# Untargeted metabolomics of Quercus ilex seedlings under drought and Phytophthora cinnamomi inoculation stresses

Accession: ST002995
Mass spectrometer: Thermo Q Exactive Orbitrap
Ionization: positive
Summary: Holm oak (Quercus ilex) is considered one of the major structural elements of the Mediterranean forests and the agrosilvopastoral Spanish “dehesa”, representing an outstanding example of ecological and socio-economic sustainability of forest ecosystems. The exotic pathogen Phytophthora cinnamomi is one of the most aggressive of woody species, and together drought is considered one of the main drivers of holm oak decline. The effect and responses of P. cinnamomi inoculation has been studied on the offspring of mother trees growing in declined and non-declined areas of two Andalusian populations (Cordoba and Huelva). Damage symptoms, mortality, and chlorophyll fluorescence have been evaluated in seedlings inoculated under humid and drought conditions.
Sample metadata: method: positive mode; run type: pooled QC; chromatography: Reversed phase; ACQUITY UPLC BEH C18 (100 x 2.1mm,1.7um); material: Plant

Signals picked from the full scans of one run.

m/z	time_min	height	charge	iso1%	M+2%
116.982	11.17	1.1e6	-	-	-
149.007	11.22	1.7e6	-	-	-
355.251	11.27	2.3e6	-	-	-
334.307	11.27	1.0e6	-	-	-
457.271	11.29	2.0e6	1	34	-
536.612	11.29	1.7e6	1	43	-
419.315	11.30	4.9e6	1	27	-
455.312	11.38	2.5e6	1	27	-
485.359	11.42	9.8e5	-	-	-
449.359	11.51	9.0e5	-	-	-
603.542	11.52	1.9e6	-	-	-
469.328	11.55	9.0e6	1	30	-
447.345	11.55	1.6e6	-	-	-
162.991	11.56	3.0e6	-	-	-
441.333	11.61	2.4e6	-	-	-
116.982	11.67	1.5e6	-	-	-
201.117	11.71	9.7e5	-	-	-
560.871	11.75	9.6e5	-	-	-
631.574	11.79	8.5e6	1	45	-
430.913	11.80	1.7e6	-	-	-
162.991	11.83	3.0e6	-	-	-
418.879	11.84	1.3e6	-	-	-
409.309	11.84	1.0e6	-	-	-
498.900	11.92	1.2e6	-	-	-
201.119	11.93	9.0e5	-	-	-
116.990	11.97	1.1e6	-	-	-
159.016	11.97	9.7e5	-	-	-
492.883	11.98	1.6e6	-	-	-
272.944	11.98	9.1e5	-	-	-
201.119	12.01	9.7e5	-	-	-
961.803	12.02	4.5e6	-	-	-
569.380	12.04	5.1e6	-	-	-
513.370	12.06	9.2e6	1	34	-
685.435	12.06	8.4e6	1	49	-
492.440	12.06	4.1e6	-	-	-
722.526	12.06	2.3e6	-	-	-
929.824	12.10	2.9e6	-	-	-
304.299	12.10	1.4e6	-	-	-
261.130	12.10	1.0e6	-	-	-
116.990	12.13	1.2e6	-	-	-
350.892	12.18	1.7e6	-	-	-
201.100	12.18	9.1e5	-	-	-
116.982	12.23	1.6e6	-	-	-
201.100	12.23	9.8e5	-	-	-
204.957	12.24	1.1e6	-	-	-
88.075	12.25	1.5e6	-	-	-
152.008	12.25	8.7e5	-	-	-
122.096	12.27	3.4e6	-	-	-
159.015	12.27	9.8e5	-	-	-
159.016	12.34	1.1e6	-	-	-
116.982	12.36	1.5e6	-	-	-
116.143	12.41	2.4e6	-	-	-
236.071	12.42	2.9e6	1	14	-
201.118	12.42	1.2e6	-	-	-
356.909	12.43	3.7e6	-	-	-
116.990	12.43	1.5e6	-	-	-
158.154	12.44	2.0e6	-	-	-
184.973	12.46	6.3e6	-	-	-
215.052	12.46	2.4e6	-	-	-
362.926	12.47	2.3e6	-	-	-
424.896	12.47	2.2e6	-	-	-
133.040	12.47	9.9e5	-	-	-
436.879	12.48	8.8e5	-	-	-
160.045	12.50	9.4e5	-	-	-
201.099	12.51	1.1e6	-	-	-
563.464	12.51	8.9e5	-	-	-
202.180	12.56	3.7e6	-	-	-
102.128	12.57	9.3e6	-	-	-
288.922	12.57	7.2e6	-	-	-
152.947	12.57	5.9e6	-	-	-
163.013	12.57	2.5e6	-	-	-
197.078	12.57	1.4e6	-	-	-
340.893	12.57	1.3e6	-	-	-
120.966	12.59	5.3e6	-	-	-
133.002	12.59	3.0e6	-	-	-
108.081	12.59	2.4e6	-	-	-
338.232	12.59	1.5e6	-	-	-
88.112	12.61	7.0e6	-	-	-
217.104	12.62	1.7e6	-	-	-
123.091	12.62	9.5e5	-	-	-
362.875	12.64	1.4e6	-	-	-
201.101	12.64	1.0e6	-	-	-
133.029	12.64	9.2e5	-	-	-
294.938	12.65	4.6e6	-	-	-
203.113	12.65	1.3e6	-	-	-
430.862	12.65	1.1e6	-	-	-
269.097	12.66	1.4e6	-	-	-
239.161	12.66	9.0e5	-	-	-
119.019	12.67	3.3e6	-	-	-
475.414	12.69	2.2e6	-	-	-
281.048	12.69	2.0e6	-	-	-
576.534	12.69	1.7e6	-	-	-
116.990	12.69	1.4e6	-	-	-
107.049	12.69	1.3e6	-	-	-
201.119	12.69	1.2e6	-	-	-
133.039	12.69	9.3e5	-	-	-
232.917	12.70	2.2e6	-	-	-
294.888	12.70	1.7e6	-	-	-
75.100	12.70	9.3e5	-	-	-
136.035	12.70	9.3e5	-	-	-
151.045	12.71	5.2e6	-	-	-
161.029	12.71	4.1e6	-	-	-
166.061	12.71	3.3e6	-	-	-
300.904	12.71	1.7e6	-	-	-
368.892	12.71	1.3e6	-	-	-
153.043	12.71	1.2e6	-	-	-
134.038	12.73	4.2e6	-	-	-
137.066	12.73	3.4e6	1	18	-
272.906	12.73	2.5e6	-	-	-
143.035	12.73	1.5e6	-	-	-
486.866	12.73	9.3e5	-	-	-
129.030	12.75	1.7e6	-	-	-
213.109	12.75	1.1e6	-	-	-
174.061	12.76	2.0e6	-	-	-
278.922	12.76	1.2e6	-	-	-
168.995	12.78	1.9e6	-	-	-
119.055	12.79	3.9e6	-	-	-
133.029	12.79	9.0e5	-	-	-
173.078	12.80	5.6e6	-	-	-
199.130	12.80	1.6e6	-	-	-
185.006	12.80	1.6e6	-	-	-
220.934	12.82	9.2e6	-	-	-
129.052	12.82	7.1e6	-	-	-
185.114	12.82	7.0e6	-	-	-
105.039	12.82	4.9e6	1	15	18
139.073	12.82	4.2e6	-	-	-
157.083	12.82	3.4e6	-	-	-
262.907	12.82	1.7e6	-	-	-
551.442	12.82	1.7e6	-	-	-
211.130	12.82	1.4e6	-	-	-
110.008	12.82	1.2e6	-	-	-
155.104	12.82	9.8e5	-	-	-
171.099	12.83	1.7e6	-	-	-
141.088	12.83	1.6e6	-	-	-
133.030	12.84	9.2e5	-	-	-
226.900	12.85	1.5e6	-	-	-
201.099	12.85	1.1e6	-	-	-
135.038	12.90	1.8e6	-	-	-
133.030	12.90	9.4e5	-	-	-
169.083	12.90	9.2e5	-	-	-
245.063	12.90	9.1e5	-	-	-
204.918	12.96	2.8e6	-	-	-
151.081	12.96	2.2e6	-	-	-
183.099	12.97	4.9e6	1	10	-
236.944	12.97	3.7e6	-	-	-
156.071	12.97	1.2e6	-	-	-
182.029	12.98	2.1e6	-	-	-
324.877	12.99	8.8e5	-	-	-
185.042	13.01	2.7e6	-	-	-
282.905	13.01	2.0e6	-	-	-
252.960	13.01	1.9e6	-	-	-
314.931	13.01	8.7e5	-	-	-
176.128	13.02	1.3e6	-	-	-
147.050	13.02	1.0e6	-	-	-
591.495	13.02	9.1e5	-	-	-
118.982	13.03	1.7e6	-	-	-
121.017	13.04	7.0e6	-	-	-
171.033	13.04	6.8e6	-	-	-
233.009	13.04	4.3e6	-	-	-
162.991	13.04	4.2e6	-	-	-
144.032	13.04	1.8e6	-	-	-
298.915	13.04	1.5e6	-	-	-
304.933	13.04	1.0e6	-	-	-
214.963	13.05	3.3e6	-	-	-
163.027	13.05	2.2e6	-	-	-
190.038	13.05	2.1e6	-	-	-
278.970	13.05	1.9e6	-	-	-
195.017	13.05	1.5e6	-	-	-
304.894	13.05	1.3e6	-	-	-
330.941	13.05	9.0e5	-	-	-
249.101	13.05	8.7e5	-	-	-
246.943	13.07	4.1e6	-	-	-
186.968	13.07	2.5e6	-	-	-
235.085	13.07	1.8e6	-	-	-
266.934	13.07	1.8e6	-	-	-
214.917	13.07	1.5e6	-	-	-
136.931	13.07	1.3e6	-	-	-
223.049	13.07	1.2e6	-	-	-
617.511	13.07	1.0e6	-	-	-
214.999	13.07	8.8e5	-	-	-
70.980	13.08	6.4e6	-	-	-
205.987	13.08	6.2e6	-	-	-
172.032	13.08	5.9e6	1	8	42
203.059	13.08	2.9e6	-	-	-
191.023	13.08	2.4e6	-	-	-
209.984	13.08	2.2e6	-	-	-
131.001	13.08	1.6e6	-	-	-
298.877	13.08	1.4e6	-	-	-
218.994	13.08	1.4e6	-	-	-
279.955	13.08	1.3e6	-	-	-
322.951	13.08	1.2e6	-	-	-
351.099	13.08	1.2e6	-	-	-
363.111	13.08	1.1e6	-	-	-
112.007	13.08	1.0e6	-	-	-
228.978	13.08	9.4e5	-	-	-
144.981	13.09	9.5e6	-	-	-
102.970	13.09	5.0e6	-	-	-
141.002	13.09	1.8e6	-	-	-
236.907	13.09	1.5e6	-	-	-
252.917	13.09	1.3e6	-	-	-
118.964	13.09	1.3e6	-	-	-
159.990	13.09	1.2e6	-	-	-
143.997	13.11	2.6e6	-	-	-
263.080	13.11	2.4e6	-	-	-
118.990	13.11	2.3e6	-	-	-
162.005	13.11	1.9e6	-	-	-
130.965	13.11	1.5e6	-	-	-
170.978	13.11	1.2e6	-	-	-
200.945	13.11	1.2e6	-	-	-
170.096	13.11	9.3e5	-	-	-
115.075	13.12	5.1e6	-	-	-
88.991	13.12	4.9e6	-	-	-
121.987	13.12	4.8e6	-	-	-
159.982	13.12	4.4e6	-	-	-
184.985	13.12	4.3e6	-	-	-
174.028	13.12	4.2e6	1	16	34
151.008	13.12	2.7e6	-	-	-
144.102	13.12	2.6e6	-	-	-
116.982	13.12	2.3e6	-	-	-
145.954	13.12	2.1e6	-	-	-
186.981	13.12	2.0e6	-	-	-
141.031	13.12	1.8e6	-	-	-
302.936	13.12	1.7e6	-	-	-
209.033	13.12	1.2e6	-	-	-
88.952	13.12	1.2e6	-	-	-
259.066	13.12	1.1e6	-	-	-
157.002	13.12	1.1e6	-	-	-
217.074	13.12	1.1e6	-	-	-
131.106	13.12	9.5e5	-	-	-
172.987	13.12	9.5e5	-	-	-
262.916	13.13	9.6e6	1	5	-
100.075	13.13	6.3e6	-	-	-
88.968	13.13	4.3e6	-	-	-
314.887	13.13	3.4e6	-	-	-
133.958	13.13	3.0e6	-	-	-
199.011	13.13	2.7e6	-	-	-
217.083	13.13	1.9e6	-	-	-
179.978	13.13	1.8e6	-	-	-
123.982	13.13	1.8e6	-	-	-
168.919	13.13	1.7e6	-	-	-
159.016	13.13	1.4e6	-	-	-
97.968	13.13	1.1e6	-	-	-
206.011	13.13	1.0e6	-	-	-
167.982	13.13	1.0e6	-	-	-
353.245	13.13	9.6e5	-	-	-
102.091	13.13	9.0e5	-	-	-
192.979	13.14	8.9e6	-	-	-
163.987	13.14	7.0e6	1	13	107
130.987	13.14	6.7e6	-	-	-
192.008	13.14	5.8e6	-	-	-
171.989	13.14	5.4e6	-	-	-
230.935	13.14	5.1e6	-	-	-
179.000	13.14	4.9e6	-	-	-
155.029	13.14	4.6e6	-	-	-
250.992	13.14	4.5e6	-	-	-
317.115	13.14	4.3e6	1	19	-
225.956	13.14	4.1e6	-	-	-
146.974	13.14	4.0e6	-	-	-
160.953	13.14	3.7e6	-	-	-
86.952	13.14	3.7e6	-	-	-
294.942	13.14	3.7e6	-	-	-
141.050	13.14	3.6e6	-	-	-
119.979	13.14	3.6e6	-	-	-
139.963	13.14	3.4e6	-	-	-
159.969	13.14	3.3e6	-	-	-
152.005	13.14	3.1e6	-	-	-
145.990	13.14	2.8e6	-	-	-
270.910	13.14	2.8e6	-	-	-
310.914	13.14	2.3e6	-	-	-
230.889	13.14	2.1e6	-	-	-
127.034	13.14	2.1e6	-	-	-
136.954	13.14	2.1e6	-	-	-
132.102	13.14	1.6e6	-	-	-
208.011	13.14	1.5e6	-	-	-
246.989	13.14	1.3e6	-	-	-
160.990	13.14	1.2e6	-	-	-
201.006	13.14	1.0e6	-	-	-
220.891	13.14	1.0e6	-	-	-
116.972	13.14	9.2e5	-	-	-
124.972	13.14	8.9e5	-	-	-
126.989	13.14	8.7e5	-	-	-
130.963	13.16	7.8e6	-	-	-
182.985	13.16	4.3e6	-	-	-
278.888	13.16	2.7e6	-	-	-
116.107	13.16	2.2e6	-	-	-
147.101	13.16	2.0e6	-	-	-
279.052	13.16	1.9e6	-	-	-
318.909	13.16	1.9e6	-	-	-
280.940	13.16	1.6e6	-	-	-
87.960	13.16	1.3e6	-	-	-
330.859	13.16	1.1e6	-	-	-
86.096	13.16	1.1e6	-	-	-
274.906	13.16	1.0e6	-	-	-
288.879	13.16	9.5e5	-	-	-
202.970	13.16	9.0e5	-	-	-
96.962	13.16	8.8e5	-	-	-
149.002	13.17	9.6e6	-	-	-
181.028	13.17	8.6e6	-	-	-
197.010	13.17	6.2e6	-	-	-
294.919	13.17	6.0e6	-	-	-
167.049	13.17	5.8e6	-	-	-
184.929	13.17	3.8e6	-	-	-
111.020	13.17	3.1e6	-	-	-
149.017	13.17	2.1e6	-	-	-
295.928	13.17	1.4e6	-	-	-
313.143	13.17	1.3e6	-	-	-
320.905	13.17	1.2e6	-	-	-
176.988	13.17	1.2e6	-	-	-
379.083	13.17	1.0e6	-	-	-
292.924	13.17	9.5e5	-	-	-
182.995	13.17	9.0e5	-	-	-
178.975	13.17	8.8e5	-	-	-
88.084	13.18	5.0e6	-	-	-
135.023	13.18	3.9e6	-	-	-
131.975	13.18	3.3e6	-	-	-
193.930	13.18	3.0e6	-	-	-
120.994	13.18	2.2e6	-	-	-
116.990	13.18	2.0e6	-	-	-
286.882	13.18	1.7e6	-	-	-
164.990	13.18	1.7e6	-	-	-
121.044	13.18	1.3e6	-	-	-
198.909	13.18	1.0e6	-	-	-
302.963	13.18	1.0e6	-	-	-
116.992	13.18	9.0e5	-	-	-
181.979	13.19	9.2e6	-	-	-
183.976	13.19	5.5e6	1	14	65
149.953	13.19	5.5e6	-	-	-
151.949	13.19	3.5e6	1	11	63
131.961	13.19	3.2e6	-	-	-
200.974	13.19	2.1e6	-	-	-
238.929	13.19	1.9e6	1	26	55
226.946	13.19	1.2e6	-	-	-
117.982	13.19	9.1e5	-	-	-
154.955	13.23	3.1e6	-	-	-
214.989	13.23	2.9e6	-	-	-
156.954	13.23	2.8e6	-	-	-
235.010	13.23	2.6e6	-	-	-
162.950	13.23	2.3e6	-	-	-
225.999	13.23	2.1e6	-	-	-
164.947	13.23	1.7e6	-	-	-
123.013	13.23	1.6e6	-	-	-
258.026	13.23	1.3e6	-	-	-
163.956	13.23	1.2e6	-	-	-
166.002	13.23	1.1e6	-	-	-
90.986	13.23	1.1e6	-	-	-
244.994	13.23	9.4e5	-	-	-
149.007	13.23	9.1e5	-	-	-
138.983	13.23	9.0e5	-	-	-
202.983	13.23	8.7e5	-	-	-
127.015	13.24	2.5e6	-	-	-
162.991	13.25	2.6e6	-	-	-
282.279	13.27	1.5e6	1	19	-
143.999	13.27	1.3e6	-	-	-
182.902	13.27	1.2e6	-	-	-
157.978	13.27	1.2e6	-	-	-
149.997	13.31	8.7e6	1	5	-
153.034	13.31	5.3e6	-	-	-
180.028	13.31	9.7e5	-	-	-
295.927	13.32	1.1e6	-	-	-
119.987	13.33	4.9e6	-	-	-
126.981	13.33	2.5e6	-	-	-
346.891	13.33	1.6e6	-	-	-
128.979	13.33	1.5e6	-	-	-
398.862	13.33	9.8e5	-	-	-
131.010	13.36	8.8e6	-	-	-
247.974	13.36	5.4e6	-	-	-
184.929	13.36	3.0e6	-	-	-
172.032	13.37	4.2e6	1	7	78
194.007	13.37	3.3e6	-	-	-
205.003	13.37	2.1e6	-	-	-
210.018	13.37	2.0e6	-	-	-
137.980	13.37	1.8e6	-	-	-
171.979	13.37	1.0e6	-	-	-
144.982	13.38	8.5e6	-	-	-
161.981	13.38	6.2e6	-	-	-
135.982	13.38	4.5e6	-	-	-
168.008	13.38	3.5e6	-	-	-
103.955	13.38	1.1e6	-	-	-
117.971	13.38	9.0e5	-	-	-
171.033	13.40	5.0e6	1	4	6
238.979	13.40	4.2e6	-	-	-
146.980	13.40	3.7e6	-	-	-
164.977	13.40	2.5e6	-	-	-
141.002	13.40	1.3e6	-	-	-
304.929	13.40	9.2e5	-	-	-
230.935	13.41	9.5e6	-	-	-
313.924	13.41	1.9e6	-	-	-
261.953	13.42	4.0e6	-	-	-
282.906	13.44	3.0e6	-	-	-
281.898	13.44	2.4e6	-	-	-
348.857	13.44	1.1e6	-	-	-
213.952	13.44	1.0e6	-	-	-
145.990	13.45	3.9e6	-	-	-
175.988	13.48	9.7e5	-	-	-
177.992	13.50	8.0e6	-	-	-
202.940	13.50	1.3e6	-	-	-
129.054	13.50	1.0e6	-	-	-
179.992	13.55	8.6e5	-	-	-
198.909	13.57	2.8e6	-	-	-
129.054	13.57	1.2e6	-	-	-
121.966	13.57	1.2e6	-	-	-
129.054	14.01	1.3e6	-	-	-
129.054	14.15	1.2e6	-	-	-
135.945	14.34	1.4e6	-	-	-
